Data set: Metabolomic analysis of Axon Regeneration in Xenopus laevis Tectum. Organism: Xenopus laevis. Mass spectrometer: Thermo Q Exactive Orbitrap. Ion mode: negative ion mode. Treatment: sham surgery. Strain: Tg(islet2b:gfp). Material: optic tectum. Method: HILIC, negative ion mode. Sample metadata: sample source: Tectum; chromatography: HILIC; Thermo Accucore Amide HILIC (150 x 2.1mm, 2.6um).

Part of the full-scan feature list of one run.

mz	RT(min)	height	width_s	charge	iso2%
173.0844	1.88	3.1e4	24	-	-
441.6816	1.88	3.1e4	4	-	-
190.9999	1.88	2.9e4	22	1	-
439.6846	1.88	2.8e4	7	-	-
236.0869	1.88	2.5e4	7	-	-
158.8459	1.88	2.4e4	6	-	-
82.9529	1.88	2.2e4	17	-	-
345.1836	1.88	2.1e4	7	1	-
443.6786	1.88	2.0e4	5	-	-
211.0648	1.88	1.9e4	7	-	-
259.8165	1.88	1.9e4	5	-	-
178.8797	1.88	1.9e4	12	-	-
437.6876	1.88	1.2e4	4	-	-
236.0959	1.88	1.1e4	8	1	-
187.8938	1.88	1.0e4	107	-	-
231.0709	1.88	9.5e3	12	-	-
180.8780	1.88	8.4e3	7	-	-
195.8056	1.88	8.1e3	14	-	-
180.9887	1.88	7.2e3	113	-	-
169.8344	1.88	6.4e3	58	-	-
445.6756	1.88	6.4e3	10	-	-
469.7128	1.88	6.4e3	7	-	-
595.3261	1.88	5.1e3	30	-	-
249.0994	1.88	4.8e3	12	-	-
268.0610	1.88	4.8e3	9	-	-
286.0894	1.88	4.3e3	22	-	-
409.1917	1.88	4.2e3	7	-	-
180.8128	1.88	4.1e3	7	-	-
264.1356	1.88	4.1e3	7	-	-
433.2360	1.88	4.0e3	9	-	-
253.8270	1.88	3.7e3	5	-	-
167.0047	1.88	3.4e3	7	-	-
126.9040	1.88	3.2e3	9	-	-
311.9558	1.88	3.1e3	25	-	-
94.0034	1.88	3.1e3	5	-	-
183.9196	1.88	2.7e3	37	-	-
138.0186	1.88	2.6e3	9	-	-
387.2306	1.88	2.0e3	10	-	-
308.9982	1.88	1.9e3	43	-	-
308.1715	1.88	1.9e3	8	-	-
161.8645	1.88	1.9e3	14	-	-
87.7266	1.88	1.9e3	4	-	-
382.1578	1.88	1.9e3	13	-	-
454.6770	1.88	1.8e3	19	-	-
102.9557	1.90	1.4e4	7	-	-
146.9377	1.90	7.5e3	6	-	-
191.8546	1.90	7.3e3	7	-	-
258.8192	1.90	4.8e3	10	-	-
199.8094	1.90	4.7e3	12	-	-
116.9274	1.90	4.6e3	8	-	-
214.8795	1.90	4.6e3	7	-	-
107.9846	1.90	4.0e3	9	-	-
113.0015	1.90	2.8e3	7	-	-
288.0837	1.90	2.5e3	10	-	-
197.8893	1.90	2.2e3	17	-	-
267.7482	1.90	2.2e3	25	-	-
148.9517	1.91	2.4e4	4	-	-
210.9831	1.91	4.2e3	25	-	-
87.7244	1.91	2.0e3	13	-	-
142.8957	1.95	3.5e4	5	-	-
138.8591	1.97	5.5e4	4	-	-
68.9944	1.97	5.3e4	22	-	-
177.8648	1.97	3.3e4	8	-	-
187.8606	1.97	2.3e4	5	-	-
112.9823	1.97	1.8e4	14	-	-
181.8602	1.97	1.1e4	25	-	-
132.8639	1.97	6.5e3	4	-	-
210.9003	1.97	3.0e3	38	-	-
87.7210	1.97	2.6e3	14	-	-
468.0778	1.97	2.4e3	31	-	-
220.0989	1.97	2.1e3	13	-	-
239.7932	1.97	1.8e3	4	-	-
156.0558	1.98	6.9e3	4	-	-
118.9914	1.98	4.5e3	34	-	-
255.8818	2.00	2.5e3	4	-	-
180.9723	2.02	1.2e4	4	-	-
121.9120	2.02	4.6e3	31	-	-
167.9002	2.02	3.0e3	14	-	-
132.0193	2.02	2.2e3	16	-	-
218.9861	2.04	2.5e3	35	-	-
428.1217	2.04	2.4e3	48	-	-
192.8396	2.04	2.3e3	14	-	-
113.9888	2.04	2.1e3	17	-	-
144.9909	2.05	3.1e4	4	-	-
142.8957	2.07	3.6e4	7	-	-
194.9881	2.07	2.6e4	26	-	-
178.8798	2.07	2.5e4	12	-	-
135.9700	2.07	2.4e4	7	-	-
344.9793	2.07	2.4e4	181	-	-
300.0968	2.07	2.3e4	41	-	-
594.3225	2.07	1.7e4	32	-	-
160.8427	2.07	1.5e4	4	-	-
215.1380	2.07	1.2e4	9	-	-
197.8025	2.07	8.4e3	9	-	-
201.1222	2.07	6.8e3	8	-	-
200.8713	2.07	6.2e3	55	-	-
197.8011	2.07	6.0e3	13	-	-
146.9074	2.07	4.9e3	31	-	-
131.0353	2.07	4.1e3	19	-	-
287.1516	2.07	3.7e3	9	-	-
